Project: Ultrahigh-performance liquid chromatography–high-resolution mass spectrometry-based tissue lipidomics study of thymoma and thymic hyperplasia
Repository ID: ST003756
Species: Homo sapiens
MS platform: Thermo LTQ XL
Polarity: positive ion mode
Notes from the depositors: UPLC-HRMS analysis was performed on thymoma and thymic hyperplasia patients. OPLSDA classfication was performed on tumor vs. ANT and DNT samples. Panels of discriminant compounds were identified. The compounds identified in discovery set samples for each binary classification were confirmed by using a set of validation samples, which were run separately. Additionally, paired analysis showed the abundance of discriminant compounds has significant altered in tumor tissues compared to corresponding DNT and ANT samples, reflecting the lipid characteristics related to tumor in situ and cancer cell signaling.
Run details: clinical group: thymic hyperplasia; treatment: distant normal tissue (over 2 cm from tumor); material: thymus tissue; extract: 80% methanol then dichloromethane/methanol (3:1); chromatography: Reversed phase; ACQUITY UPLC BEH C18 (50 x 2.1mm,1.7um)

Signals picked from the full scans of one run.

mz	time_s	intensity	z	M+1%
540.535	334	9.9e5	1	34
756.554	334	1.3e5	-	-
410.435	335	6.3e4	1	18
102.127	340	6.6e5	-	-
118.086	340	1.3e5	-	-
132.102	341	1.1e5	-	-
102.127	342	6.7e5	-	-
536.165	342	2.4e5	1	33
102.127	346	6.4e5	-	-
121.122	346	1.9e5	-	-
138.055	347	1.1e5	-	-
430.380	348	6.5e5	1	24
445.368	348	3.6e5	1	26
429.374	348	3.6e5	-	-
102.127	349	6.8e5	-	-
132.102	349	1.2e5	-	-
102.127	355	6.3e5	-	-
806.571	355	2.8e5	1	33
121.122	357	1.8e5	-	-
102.127	358	6.7e5	-	-
118.086	358	1.3e5	-	-
138.055	358	1.1e5	-	-
132.102	358	1.1e5	-	-
138.055	363	1.1e5	-	-
102.127	366	6.7e5	-	-
118.086	368	1.3e5	-	-
102.127	369	6.5e5	-	-
480.550	369	7.4e4	1	20
703.577	370	1.6e6	1	43
706.539	372	1.6e5	1	26
132.102	373	1.1e5	-	-
102.127	376	6.1e5	-	-
536.504	376	1.2e5	1	23
138.055	380	1.1e5	-	-
102.127	381	6.4e5	-	-
732.556	381	4.7e5	1	34
782.572	383	2.2e6	1	49
102.127	386	6.2e5	-	-
102.127	388	6.4e5	-	-
808.587	388	4.0e5	1	38
102.127	390	6.2e5	-	-
121.122	390	1.6e5	-	-
138.055	390	1.1e5	-	-
102.127	392	6.5e5	-	-
118.086	392	1.3e5	-	-
167.013	392	9.4e4	-	-
132.102	400	1.1e5	-	-
102.127	400	5.4e5	-	-
121.122	400	2.0e5	-	-
758.572	401	7.0e6	1	47
102.127	403	5.8e5	-	-
102.127	405	5.6e5	-	-
121.122	405	2.0e5	-	-
740.523	407	7.1e4	1	30
784.587	408	1.1e6	1	46
102.127	409	6.2e5	-	-
118.086	410	1.2e5	-	-
705.590	413	5.7e4	1	33
102.127	416	6.4e5	-	-
748.529	423	1.4e5	1	36
494.566	424	1.3e6	1	37
102.127	424	6.3e5	-	-
132.102	424	1.1e5	-	-
877.905	424	5.7e4	1	47
766.577	428	6.3e5	1	41
132.102	429	1.1e5	-	-
716.523	429	8.3e4	1	33
784.587	430	8.9e5	1	45
121.122	432	1.6e5	-	-
102.127	433	6.7e5	-	-
792.589	434	6.6e4	1	39
121.122	435	1.9e5	-	-
118.086	439	1.3e5	-	-
102.127	440	6.7e5	-	-
610.185	442	1.2e6	1	59
102.127	444	6.7e5	-	-
121.122	445	1.8e5	-	-
138.055	445	1.2e5	-	-
102.127	446	6.4e5	-	-
102.127	449	6.2e5	-	-
742.577	451	1.5e6	1	46
102.127	451	6.6e5	-	-
118.086	451	1.3e5	-	-
102.127	454	6.3e5	-	-
794.605	454	7.2e4	1	46
102.127	457	6.4e5	-	-
768.591	457	2.5e5	1	28
121.122	457	1.9e5	-	-
132.102	460	1.2e5	-	-
724.530	461	1.2e6	1	43
834.601	464	1.0e5	1	40
810.600	466	5.3e4	1	52
750.545	467	3.4e5	1	32
121.122	469	2.0e5	-	-
663.454	470	2.0e5	1	30
1046.793	470	5.3e4	1	66
680.482	471	1.7e6	1	45
708.513	471	1.4e6	1	48
167.013	473	1.0e5	-	-
744.591	474	2.1e5	1	29
102.127	475	6.3e5	-	-
102.127	477	6.5e5	-	-
118.086	477	1.2e5	-	-
770.605	478	7.3e4	1	42
102.127	482	6.1e5	-	-
538.520	485	5.3e5	1	32
700.530	486	8.7e5	1	39
121.122	488	2.0e5	-	-
734.572	491	3.7e6	1	44
731.608	492	3.4e5	1	29
102.127	494	5.4e5	-	-
726.544	494	1.2e5	1	28
102.127	499	5.6e5	-	-
760.588	500	5.6e6	1	46
102.091	501	5.8e4	-	-
810.603	502	2.1e6	1	51
102.127	503	5.7e5	-	-
634.541	506	3.3e5	1	32
121.122	506	2.2e5	-	-
102.127	507	5.7e5	-	-
102.127	513	6.3e5	-	-
726.544	519	1.2e5	1	30
102.127	522	6.3e5	-	-
118.086	523	1.2e5	-	-
121.122	527	2.0e5	-	-
786.603	530	5.4e6	1	49
121.122	531	2.0e5	-	-
102.127	533	6.0e5	-	-
121.122	534	2.1e5	-	-
718.539	535	8.9e4	1	30
768.557	538	7.5e5	1	41
138.055	543	1.1e5	-	-
121.122	548	1.9e5	-	-
102.127	549	6.7e5	-	-
132.102	549	1.2e5	-	-
118.086	556	1.2e5	-	-
776.559	556	7.0e4	1	38
102.127	557	6.2e5	-	-
121.122	557	2.0e5	-	-
718.576	558	3.2e5	1	31
102.127	559	6.3e5	-	-
522.597	559	4.5e5	1	30
684.205	561	6.9e5	1	63
752.559	561	1.0e5	1	36
138.055	562	1.1e5	-	-
102.127	564	6.3e5	-	-
744.557	564	5.0e5	1	34
744.591	564	3.5e5	1	35
812.618	566	4.4e5	1	38
102.127	571	6.2e5	-	-
132.102	571	1.1e5	-	-
102.127	573	6.8e5	-	-
121.122	573	1.9e5	-	-
138.055	573	1.1e5	-	-
121.122	581	1.9e5	-	-
720.590	581	1.1e5	1	28
102.127	582	6.9e5	-	-
118.086	583	1.2e5	-	-
121.122	584	1.9e5	-	-
138.055	585	1.1e5	-	-
118.086	586	1.2e5	-	-
746.606	591	1.2e5	1	31
102.127	593	6.9e5	-	-
118.086	593	1.2e5	-	-
770.606	596	1.4e5	1	31
102.127	599	6.8e5	-	-
121.122	599	1.9e5	-	-
102.127	603	6.3e5	-	-
138.055	603	1.1e5	-	-
102.127	605	6.2e5	-	-
752.561	608	9.6e5	1	45
702.544	608	2.5e5	1	27
121.122	609	2.0e5	-	-
550.556	610	1.7e5	1	27
102.127	613	6.5e5	-	-
118.086	613	1.2e5	-	-
102.127	619	6.2e5	-	-
102.127	622	6.5e5	-	-
138.055	623	1.1e5	-	-
132.102	623	1.1e5	-	-
638.571	623	7.5e4	1	36
610.542	624	7.5e5	1	38
615.496	624	1.6e5	1	26
631.470	624	1.1e5	1	24
102.127	625	6.5e5	-	-
118.086	626	1.2e5	-	-
121.122	632	2.0e5	-	-
636.557	634	5.6e5	1	40
641.511	634	5.9e4	1	31
118.086	638	1.2e5	1	5
102.127	640	6.4e5	-	-
728.561	641	6.5e5	1	38
118.086	642	1.2e5	-	-
102.127	644	6.4e5	-	-
132.102	645	1.0e5	-	-
102.127	646	6.5e5	-	-
102.127	648	6.5e5	-	-
762.603	648	3.7e5	1	35
759.639	649	2.3e5	1	29
138.055	655	1.1e5	-	-
102.127	656	6.5e5	-	-
788.619	660	1.5e6	1	47
132.102	660	1.2e5	-	-
811.668	660	8.2e4	-	-
102.127	661	6.8e5	-	-
102.127	663	6.6e5	-	-
121.122	666	1.8e5	-	-
785.653	666	7.2e4	1	40
118.086	670	1.3e5	-	-
132.102	670	1.1e5	-	-
102.127	671	6.9e5	-	-
121.122	672	2.1e5	-	-
121.122	675	1.9e5	-	-
102.127	676	6.7e5	-	-
480.514	676	1.1e5	1	17
102.127	681	6.8e5	-	-
102.127	684	6.7e5	-	-
102.127	690	6.6e5	-	-
118.086	690	1.2e5	-	-
121.122	691	1.9e5	-	-
102.127	692	7.0e5	-	-
121.122	693	2.0e5	-	-
138.055	693	1.1e5	-	-
102.127	696	6.7e5	-	-
132.102	697	1.1e5	-	-
102.127	698	6.5e5	-	-
102.127	702	7.0e5	-	-
118.086	702	1.2e5	-	-
746.571	703	2.3e5	1	26
102.127	704	6.7e5	-	-
121.122	705	2.0e5	-	-
102.127	708	6.9e5	-	-
102.127	712	6.6e5	-	-
132.102	712	1.0e5	-	-
121.122	716	2.0e5	-	-
102.127	720	6.7e5	-	-
118.086	720	1.2e5	-	-
102.127	722	7.3e5	-	-
118.086	723	1.2e5	-	-
174.160	723	1.1e5	-	-
102.127	727	7.1e5	-	-
102.127	728	7.3e5	-	-
138.055	730	1.1e5	-	-
121.122	732	2.0e5	-	-
758.223	736	1.3e5	1	52
138.055	737	1.0e5	-	-
102.127	740	7.2e5	-	-
118.086	740	1.2e5	-	-
102.127	743	7.0e5	-	-
138.055	743	1.1e5	-	-
132.102	748	1.1e5	-	-
102.127	749	7.4e5	-	-
121.122	752	2.0e5	-	-
118.086	755	1.2e5	-	-
138.055	756	1.0e5	-	-
102.127	761	7.3e5	-	-
102.127	764	6.8e5	-	-
138.055	765	1.1e5	-	-
102.127	770	7.1e5	-	-
118.086	770	1.3e5	-	-
102.127	772	6.8e5	-	-
102.127	777	7.1e5	-	-
612.556	777	1.6e5	1	26
138.055	778	1.0e5	-	-
118.086	783	1.1e5	-	-
102.127	784	6.9e5	-	-
638.572	787	1.2e5	1	26
102.127	789	6.7e5	-	-
121.122	790	2.1e5	-	-
121.122	796	2.0e5	-	-
730.575	797	8.9e4	1	32
102.127	801	7.2e5	-	-
579.590	801	8.4e4	1	12
167.013	802	1.0e5	1	3
118.086	803	1.2e5	-	-
578.587	804	2.6e5	-	-
121.122	807	2.1e5	-	-
118.086	807	1.2e5	-	-
132.102	807	1.1e5	-	-
102.127	808	6.6e5	-	-
121.122	811	2.1e5	-	-
102.127	814	7.5e5	-	-
118.086	815	1.3e5	-	-
121.122	816	2.0e5	-	-
102.127	825	7.0e5	-	-
813.687	831	6.5e5	1	45
102.127	836	6.9e5	-	-
138.055	836	1.2e5	-	-
647.459	837	2.0e5	1	32
646.614	838	1.3e5	1	32
787.672	839	1.4e6	1	50
102.127	839	6.9e5	-	-
121.122	842	3.1e5	-	-
430.409	843	2.8e5	-	-
620.598	844	2.3e5	1	29
422.303	844	1.4e5	-	-
102.127	845	6.7e5	-	-
121.122	847	3.4e5	-	-
102.127	849	7.1e5	-	-
102.127	852	7.0e5	-	-
102.127	854	7.2e5	-	-
121.122	854	4.0e5	-	-
508.545	854	3.3e5	1	22
407.333	854	1.1e5	-	-
102.127	856	7.0e5	-	-
132.102	858	1.5e5	-	-
118.086	858	1.4e5	-	-
121.122	861	4.0e5	-	-
102.127	862	7.5e5	-	-
177.034	862	9.3e4	-	-
186.044	863	1.2e5	-	-
102.127	865	7.0e5	-	-
121.122	866	4.5e5	-	-
832.240	866	8.8e4	1	74
102.127	867	7.3e5	-	-
102.127	870	6.8e5	-	-
801.686	871	4.6e5	1	39
121.122	873	4.8e5	-	-
634.613	873	6.2e4	1	39
102.127	874	7.0e5	-	-
102.127	876	7.4e5	-	-
640.587	877	6.0e4	1	27
632.635	880	4.5e5	1	38
606.619	883	1.5e6	1	43
651.676	883	7.0e4	1	33
132.102	886	1.5e5	1	5
121.122	887	5.9e5	-	-
680.481	887	1.6e5	1	34
102.127	888	7.5e5	-	-
138.055	889	1.3e5	-	-
815.703	891	1.8e6	1	51
622.614	891	4.4e5	1	32
121.122	892	6.1e5	-	-
648.630	893	4.6e5	1	35
102.127	897	7.8e5	-	-
482.954	897	5.4e5	2	66
121.122	901	6.2e5	-	-
237.092	901	1.3e5	-	-
536.576	901	1.2e5	1	27
620.634	902	1.8e5	1	25
121.122	905	5.8e5	-	-
636.629	908	9.0e4	1	36
132.102	910	1.6e5	-	-
102.127	911	7.8e5	-	-
118.086	913	1.7e5	-	-
103.111	913	1.3e5	-	-
102.127	914	8.2e5	-	-
138.055	915	1.5e5	-	-
102.127	917	7.6e5	-	-
634.651	917	4.6e5	1	39
102.127	921	7.9e5	-	-
121.122	921	6.0e5	-	-
650.645	923	3.2e5	1	27
103.111	924	1.4e5	-	-
132.102	925	1.5e5	-	-
904.760	925	6.3e4	-	-
102.127	926	8.2e5	-	-
888.765	926	6.1e4	1	52
121.122	928	7.1e5	-	-
102.127	931	8.4e5	-	-
121.122	931	7.3e5	-	-
118.086	932	1.7e5	-	-
121.122	935	6.9e5	-	-
174.160	938	1.3e5	-	-
121.122	938	7.1e5	-	-
102.127	940	8.5e5	1	6
118.086	941	1.8e5	-	-
406.330	942	5.6e5	-	-
103.111	942	1.5e5	-	-
138.055	943	1.5e5	-	-
121.122	945	7.3e5	-	-
116.143	948	6.3e4	-	-
816.707	949	9.1e4	1	49
102.127	950	8.5e5	-	-
121.122	950	7.8e5	-	-
103.111	953	1.6e5	-	-
842.723	953	9.5e4	1	44
102.127	954	8.4e5	-	-
118.086	954	1.7e5	-	-
890.782	954	1.3e5	1	49
102.127	956	8.1e5	-	-
121.122	956	8.0e5	-	-
132.102	956	1.6e5	-	-
868.739	956	1.5e5	1	50
880.721	957	5.5e5	1	59
103.111	957	1.6e5	-	-
908.748	957	5.3e4	1	59
894.757	958	5.4e5	1	50
121.122	960	8.4e5	-	-
132.102	962	1.4e5	-	-
102.127	962	8.1e5	-	-
102.127	965	8.2e5	-	-
766.692	966	1.0e5	1	41
121.122	967	8.4e5	-	-
792.709	967	4.9e5	1	38
132.102	967	1.7e5	-	-
818.726	968	7.7e5	1	51
849.694	970	7.3e4	1	43
873.769	970	5.8e4	1	21
844.742	971	1.6e6	1	55
